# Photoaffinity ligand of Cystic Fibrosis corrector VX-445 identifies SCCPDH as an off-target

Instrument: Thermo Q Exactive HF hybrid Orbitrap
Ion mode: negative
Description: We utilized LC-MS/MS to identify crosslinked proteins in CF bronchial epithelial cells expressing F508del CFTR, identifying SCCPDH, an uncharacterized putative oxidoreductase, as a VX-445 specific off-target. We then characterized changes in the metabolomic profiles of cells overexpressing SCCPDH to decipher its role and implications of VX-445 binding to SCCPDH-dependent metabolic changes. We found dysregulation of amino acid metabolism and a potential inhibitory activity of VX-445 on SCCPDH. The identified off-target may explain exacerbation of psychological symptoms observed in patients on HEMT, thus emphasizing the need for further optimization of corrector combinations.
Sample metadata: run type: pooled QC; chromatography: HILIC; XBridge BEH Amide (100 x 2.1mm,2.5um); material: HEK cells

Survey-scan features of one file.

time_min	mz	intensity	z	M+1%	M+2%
4.19	385.055	5.0e4	-	-	-
4.20	815.202	4.9e4	1	35	-
4.20	539.143	2.9e4	-	-	-
4.21	542.134	3.3e4	-	-	-
4.21	565.113	2.0e5	1	23	-
4.21	837.184	4.8e4	-	-	-
4.22	544.134	9.9e4	-	-	-
4.23	160.061	2.1e5	-	-	-
4.23	432.130	6.3e4	-	-	-
4.23	106.040	4.0e4	-	-	-
4.25	141.867	3.0e4	-	-	-
4.25	187.860	8.2e4	-	-	-
4.25	601.090	5.8e4	-	-	-
4.25	623.073	3.8e4	-	-	-
4.26	189.858	4.7e4	-	-	-
4.26	92.928	1.0e5	-	-	-
4.26	329.020	9.6e4	-	-	-
4.26	315.833	3.7e4	-	-	-
4.26	317.830	3.6e4	-	-	-
4.26	386.978	2.9e4	-	-	-
4.28	261.088	3.1e4	-	-	-
4.28	581.105	9.8e4	-	-	-
4.28	217.865	3.7e4	-	-	-
4.29	179.840	1.4e5	-	-	-
4.29	200.805	9.8e4	-	-	-
4.29	213.889	7.5e4	-	-	-
4.29	160.833	4.4e4	-	-	-
4.29	364.996	3.3e4	-	-	-
4.29	401.068	3.0e4	-	-	-
4.29	181.837	1.4e5	-	-	-
4.29	168.077	5.1e4	-	-	-
4.30	127.869	1.8e5	-	-	-
4.30	209.833	1.3e5	-	-	-
4.30	215.886	5.5e4	-	-	-
4.30	183.834	5.2e4	-	-	-
4.30	161.849	4.8e4	-	-	-
4.30	215.868	4.6e4	-	-	-
4.30	203.844	3.9e4	-	-	-
4.30	129.866	3.3e4	-	-	-
4.30	197.038	4.9e4	-	-	-
4.30	163.846	4.1e4	-	-	-
4.30	123.901	3.6e4	-	-	-
4.30	102.019	3.1e4	-	-	-
4.30	445.031	2.9e4	-	-	-
4.31	305.047	3.2e4	-	-	-
4.31	267.074	2.1e5	-	-	-
4.31	139.018	2.0e5	-	-	-
4.31	118.000	1.0e5	-	-	-
4.31	303.050	8.3e4	-	-	-
4.31	199.035	5.9e4	-	-	-
4.32	306.041	1.2e5	-	-	-
4.32	96.922	6.4e4	-	-	-
4.32	177.912	6.0e4	-	-	-
4.32	260.816	5.7e4	-	-	-
4.32	150.886	4.9e4	-	-	-
4.32	280.070	3.0e4	-	-	-
4.32	256.822	1.7e5	-	-	-
4.32	299.866	2.9e4	-	-	-
4.33	415.003	4.0e4	-	-	-
4.33	264.992	3.3e4	-	-	-
4.33	249.019	3.2e4	-	-	-
4.33	187.941	6.4e4	-	-	-
4.33	252.994	6.0e4	-	-	-
4.33	261.892	4.6e4	-	-	-
4.33	297.869	4.0e4	-	-	-
4.33	413.025	3.9e4	-	-	-
4.33	223.839	3.5e4	-	-	-
4.33	495.028	3.2e4	-	-	-
4.33	259.823	3.2e4	-	-	-
4.34	136.862	1.3e5	-	-	-
4.34	223.900	6.7e4	-	-	-
4.34	334.997	5.4e4	-	-	-
4.34	152.883	4.5e4	-	-	-
4.34	352.105	3.2e4	-	-	-
4.34	176.836	3.0e4	-	-	-
4.34	321.018	3.3e4	-	-	-
4.34	363.028	3.3e4	-	-	-
4.35	201.040	4.1e4	-	-	-
4.35	119.907	3.6e4	-	-	-
4.35	429.019	2.9e4	-	-	-
4.36	351.102	1.4e5	-	-	-
4.36	168.836	7.2e4	-	-	-
4.36	172.842	6.4e4	-	-	-
4.36	317.006	6.4e4	-	-	-
4.36	235.003	6.2e4	-	-	-
4.36	349.012	5.9e4	-	-	-
4.36	150.041	4.1e4	-	-	-
4.36	409.014	2.9e4	-	-	-
4.36	377.006	2.9e4	-	-	-
4.36	429.000	2.9e4	-	-	-
4.36	267.010	8.0e4	-	-	-
4.36	226.048	6.0e4	-	-	-
4.36	335.796	4.4e4	-	-	-
4.36	128.034	4.0e4	-	-	-
4.36	463.003	3.8e4	-	-	-
4.37	134.894	2.0e5	-	-	-
4.37	136.891	7.2e4	-	-	-
4.37	387.079	7.1e4	-	-	-
4.37	102.056	6.9e4	-	-	-
4.37	382.997	3.8e4	-	-	-
4.37	466.996	3.8e4	-	-	-
4.37	137.873	3.4e4	-	-	-
4.37	265.851	3.0e4	-	-	-
4.37	118.899	2.9e4	-	-	-
4.37	301.011	3.6e4	-	-	-
4.37	288.908	3.5e4	-	-	-
4.37	297.823	3.5e4	-	-	-
4.38	229.134	8.6e4	-	-	-
4.38	286.912	5.3e4	-	-	-
4.38	421.012	3.8e4	-	-	-
4.38	164.843	3.4e4	-	-	-
4.38	162.830	9.0e4	-	-	-
4.38	192.076	5.3e4	-	-	-
4.38	140.975	3.7e4	-	-	-
4.38	440.998	3.1e4	-	-	-
4.39	217.083	3.4e4	-	-	-
4.39	257.811	3.3e4	-	-	-
4.39	323.107	3.2e4	-	-	-
4.39	236.929	3.1e4	-	-	-
4.39	154.992	3.0e4	-	-	-
4.40	299.016	5.3e4	-	-	-
4.40	269.005	3.4e4	-	-	-
4.40	346.996	3.2e4	-	-	-
4.40	217.013	3.1e4	-	-	-
4.40	363.008	3.1e4	-	-	-
4.40	169.007	3.0e4	-	-	-
4.40	355.020	5.4e4	-	-	-
4.40	220.988	5.3e4	-	-	-
4.40	340.684	4.4e4	-	-	-
4.40	153.000	3.4e4	-	-	-
4.40	164.844	3.2e4	-	-	-
4.40	394.997	3.2e4	-	-	-
4.41	187.072	1.0e5	-	-	-
4.41	162.831	7.4e4	-	-	-
4.41	174.839	6.7e4	-	-	-
4.41	212.927	4.0e4	-	-	-
4.41	154.868	3.5e4	-	-	-
4.41	333.800	3.4e4	-	-	-
4.41	411.009	3.3e4	-	-	-
4.41	162.877	3.0e4	-	-	-
4.41	153.868	2.0e5	-	-	-
4.41	160.834	8.4e4	-	-	-
4.41	337.029	3.4e4	-	-	-
4.41	174.828	3.3e4	-	-	-
4.41	180.859	3.1e4	-	-	-
4.42	208.934	2.1e5	-	-	-
4.42	174.953	4.6e4	-	-	-
4.42	331.021	4.2e4	-	-	-
4.42	384.994	3.2e4	-	-	-
4.43	524.300	9.5e4	1	31	-
4.43	129.019	6.4e4	-	-	-
4.43	307.002	4.6e4	-	-	-
4.43	128.996	3.5e4	-	-	-
4.43	117.019	3.2e4	-	-	-
4.44	210.931	1.2e5	-	-	-
4.44	317.830	5.2e4	-	-	-
4.44	173.842	3.4e4	-	-	-
4.44	427.004	2.9e4	-	-	-
4.44	172.957	6.7e4	-	-	-
4.44	172.830	6.6e4	-	-	-
4.44	157.862	3.6e4	-	-	-
4.44	299.820	3.0e4	-	-	-
4.44	479.016	2.9e4	-	-	-
4.45	285.000	6.3e4	-	-	-
4.45	142.972	3.4e4	-	-	-
4.45	171.845	2.9e4	-	-	-
4.45	221.842	1.5e5	-	-	-
4.45	336.993	3.5e4	-	-	-
4.45	513.018	3.5e4	-	-	-
4.45	439.002	3.1e4	-	-	-
4.45	232.931	2.9e4	-	-	-
4.46	505.011	3.1e4	-	-	-
4.46	166.017	1.4e5	-	-	-
4.46	155.865	1.3e5	-	-	-
4.46	170.833	1.2e5	-	-	-
4.46	191.816	7.2e4	-	-	-
4.46	174.946	6.6e4	-	-	-
4.47	365.006	3.3e4	-	-	-
4.47	78.959	1.0e5	-	-	-
4.47	129.019	7.7e4	-	-	-
4.47	160.835	6.5e4	-	-	-
4.48	215.032	2.9e4	-	-	-
4.48	160.834	8.0e4	-	-	-
4.48	381.019	5.3e4	-	-	-
4.48	202.997	4.4e4	-	-	-
4.48	417.000	4.4e4	-	-	-
4.48	209.004	3.8e4	-	-	-
4.48	274.996	3.4e4	-	-	-
4.49	219.845	2.0e5	-	-	-
4.49	253.827	1.4e5	-	-	-
4.49	315.833	6.1e4	-	-	-
4.49	211.874	5.4e4	-	-	-
4.49	169.833	4.2e4	-	-	-
4.49	188.981	3.7e4	-	-	-
4.49	132.945	1.5e5	-	-	-
4.49	453.018	3.1e4	-	-	-
4.50	258.819	1.7e5	1	13	-
4.50	302.991	3.7e4	-	-	-
4.50	213.871	3.4e4	-	-	-
4.50	159.844	2.2e5	-	-	-
4.50	221.902	1.4e5	-	-	-
4.50	167.001	4.9e4	-	-	-
4.50	134.943	4.8e4	-	-	-
4.51	168.831	1.6e5	-	-	-
4.51	70.946	1.1e5	-	-	-
4.51	261.813	1.1e5	-	-	-
4.51	299.866	3.8e4	-	-	-
4.51	170.829	3.2e4	-	-	-
4.51	461.005	3.2e4	-	-	-
4.51	263.889	3.0e4	-	-	-
4.52	72.943	9.0e4	-	-	-
4.52	481.012	3.3e4	-	-	-
4.52	116.003	1.9e5	-	-	-
4.52	118.000	1.5e5	-	-	-
4.52	96.922	9.0e4	-	-	-
4.52	150.886	5.7e4	-	-	-
4.52	152.883	5.5e4	-	-	-
4.52	282.067	3.9e4	-	-	-
4.52	201.032	3.2e4	-	-	-
4.52	151.980	2.9e4	-	-	-
4.52	254.997	2.9e4	-	-	-
4.53	197.038	7.1e4	-	-	-
4.53	199.035	6.6e4	-	-	-
4.53	197.818	7.1e4	-	-	-
4.53	195.820	5.2e4	-	-	-
4.53	152.002	4.9e4	-	-	-
4.53	215.868	4.7e4	-	-	-
4.53	278.073	4.2e4	-	-	-
4.53	256.994	4.2e4	-	-	-
4.53	153.977	3.7e4	-	-	-
4.53	477.019	3.0e4	-	-	-
4.53	193.907	3.0e4	-	-	-
4.54	127.869	1.8e5	-	-	-
4.54	209.833	1.1e5	-	-	-
4.54	280.070	6.5e4	-	-	-
4.54	163.846	4.9e4	-	-	-
4.54	213.889	4.8e4	-	-	-
4.54	129.867	3.6e4	-	-	-
4.54	203.844	3.3e4	-	-	-
4.54	181.837	1.6e5	-	-	-
4.54	179.840	1.4e5	-	-	-
4.54	183.834	5.4e4	-	-	-
4.54	160.834	5.1e4	-	-	-
4.54	161.849	4.2e4	-	-	-
4.55	197.797	7.5e4	-	-	-
4.55	195.800	5.9e4	-	-	-
4.55	195.821	4.8e4	-	-	-
4.55	283.068	4.1e4	-	-	-
4.55	215.886	3.8e4	-	-	-
4.55	495.010	2.9e4	-	-	-
4.56	197.799	5.1e4	-	-	-
4.56	154.928	3.9e4	-	-	-
4.56	441.681	3.8e4	-	-	-
4.56	197.816	6.0e4	-	-	-
4.59	106.041	6.4e4	-	-	-
4.60	317.830	3.3e4	-	-	-
4.61	315.833	5.1e4	-	-	-
4.61	187.860	1.2e5	-	-	-
4.62	102.957	3.8e4	-	-	-
4.62	189.858	7.3e4	-	-	-
4.62	126.880	3.9e4	-	-	-
4.63	141.867	4.2e4	-	-	-
4.63	235.926	3.5e4	-	-	-
4.63	170.870	3.1e4	-	-	-
4.65	246.015	4.8e4	1	18	35
4.66	267.997	4.0e4	-	-	-
4.67	421.084	3.6e4	-	-	-
4.67	277.952	3.5e4	-	-	-
4.67	287.982	3.0e4	-	-	-
4.67	144.066	9.3e4	-	-	-
4.67	399.102	4.2e4	-	-	-
4.67	278.026	3.6e4	-	-	-
4.68	256.044	2.9e4	-	-	-
4.69	210.038	5.3e4	-	-	-
4.69	189.059	2.1e5	1	11	-
4.69	170.045	5.5e4	-	-	-
4.70	128.035	1.6e5	-	-	-
4.70	282.979	3.3e4	-	-	-
4.71	182.991	3.3e4	-	-	-
4.73	115.003	1.7e5	-	-	-
4.76	264.060	6.3e4	-	-	-
4.76	271.062	1.5e5	-	-	-
4.76	597.306	6.7e4	1	26	-
4.77	146.987	4.1e4	-	-	-
4.80	274.089	2.1e5	-	-	-
4.80	437.023	4.3e4	-	-	-
4.80	142.050	4.0e4	-	-	-
4.80	451.003	3.3e4	-	-	-
4.80	267.010	5.9e4	-	-	-
4.80	432.173	5.5e4	-	-	-
4.80	87.009	3.8e4	-	-	-
4.80	337.029	3.3e4	-	-	-
4.80	385.011	3.0e4	-	-	-
4.81	116.050	6.9e4	-	-	-
4.81	323.013	5.9e4	-	-	-
4.81	172.128	3.3e4	-	-	-
4.81	271.001	3.0e4	-	-	-
4.81	172.112	2.9e4	-	-	-
4.81	571.289	7.5e4	1	41	-
4.81	487.021	3.5e4	-	-	-
4.81	222.999	3.3e4	-	-	-
4.81	435.008	3.0e4	-	-	-
4.81	289.012	3.0e4	-	-	-
4.81	363.028	2.9e4	-	-	-
4.81	305.003	2.9e4	-	-	-
4.82	129.019	1.2e5	-	-	-
4.82	146.045	9.0e4	-	-	-
4.82	413.210	7.5e4	-	-	-
4.82	409.217	6.2e4	1	28	-
4.82	82.954	4.3e4	-	-	-
4.82	172.130	4.0e4	-	-	-
4.82	144.102	3.3e4	-	-	-
4.82	324.993	2.9e4	-	-	-
4.82	147.044	6.9e4	-	-	-
4.82	209.004	5.1e4	-	-	-
4.82	342.076	3.5e4	-	-	-
4.82	477.205	3.4e4	-	-	-
4.82	264.992	3.2e4	-	-	-
4.82	116.995	3.1e4	-	-	-
4.82	353.004	2.9e4	-	-	-
4.83	435.192	1.3e5	-	-	-
4.83	393.035	5.0e4	-	-	-
4.83	204.085	4.5e4	-	-	-
4.83	271.070	4.2e4	-	-	-
4.83	174.125	3.9e4	-	-	-
4.83	431.015	3.7e4	-	-	-
4.83	410.191	3.4e4	-	-	-
4.83	200.998	3.0e4	-	-	-
4.83	144.991	5.6e4	-	-	-
4.83	405.017	4.4e4	-	-	-
4.83	483.009	3.2e4	-	-	-
4.84	273.017	5.8e4	-	-	-
4.84	226.994	4.9e4	-	-	-
4.84	185.006	3.1e4	-	-	-
4.84	187.941	1.2e5	-	-	-
4.84	351.007	8.1e4	-	-	-
4.84	259.001	7.2e4	-	-	-
4.84	436.196	3.7e4	-	-	-
4.84	148.033	3.4e4	-	-	-
4.84	463.022	3.4e4	-	-	-
4.84	188.997	3.2e4	-	-	-
4.84	236.999	2.9e4	-	-	-
4.84	281.005	2.9e4	-	-	-
4.84	223.020	2.9e4	-	-	-
4.85	101.024	8.2e4	-	-	-
4.85	119.034	4.6e4	-	-	-
4.85	413.025	3.3e4	-	-	-
4.85	181.991	5.9e4	-	-	-
4.85	241.010	5.9e4	-	-	-
4.85	349.013	5.7e4	-	-	-
4.85	232.931	5.0e4	-	-	-
4.85	319.002	4.5e4	-	-	-
4.85	276.992	4.3e4	-	-	-
4.85	433.012	3.9e4	-	-	-
4.85	333.018	3.6e4	-	-	-
4.85	415.003	3.5e4	-	-	-
4.85	300.992	3.3e4	-	-	-
4.85	447.027	3.0e4	-	-	-
4.86	154.088	1.6e5	1	10	-
4.86	291.007	7.1e4	-	-	-
4.86	94.995	5.1e4	-	-	-
4.86	299.016	4.8e4	-	-	-
4.86	305.023	3.7e4	-	-	-
4.86	128.996	3.5e4	-	-	-
4.86	268.110	3.4e4	-	-	-
4.86	371.015	3.2e4	-	-	-
4.86	258.110	3.2e4	-	-	-
4.86	320.998	3.2e4	-	-	-
4.86	186.998	3.0e4	-	-	-
4.86	275.093	2.9e4	-	-	-
4.86	92.996	1.3e5	-	-	-
4.86	235.004	4.4e4	-	-	-
4.86	331.022	3.9e4	-	-	-
4.86	179.056	3.8e4	-	-	-
4.86	250.995	3.4e4	-	-	-
4.86	180.989	3.2e4	-	-	-
4.86	154.992	3.1e4	-	-	-
4.86	217.029	3.1e4	-	-	-
4.87	130.087	1.1e5	-	-	-
4.87	159.029	3.2e4	-	-	-
4.87	249.019	2.9e4	-	-	-
4.87	232.059	7.0e4	-	-	-
4.87	303.007	2.9e4	-	-	-
4.88	176.997	5.2e4	-	-	-
4.88	233.078	4.6e4	-	-	-
4.88	352.185	4.2e4	-	-	-
4.88	336.993	3.9e4	-	-	-
4.88	172.957	3.4e4	-	-	-
4.88	131.009	3.2e4	-	-	-
4.88	415.021	3.2e4	-	-	-
4.89	215.033	8.7e4	-	-	-
4.89	445.176	4.3e4	-	-	-
4.90	358.995	3.7e4	-	-	-
4.91	269.055	1.1e5	1	12	34
4.91	308.097	4.5e4	-	-	-
4.91	383.015	4.1e4	-	-	-
4.91	242.078	3.1e4	-	-	-
4.91	296.074	6.4e4	-	-	-
4.91	297.994	4.1e4	-	-	-
4.91	318.052	3.8e4	-	-	-
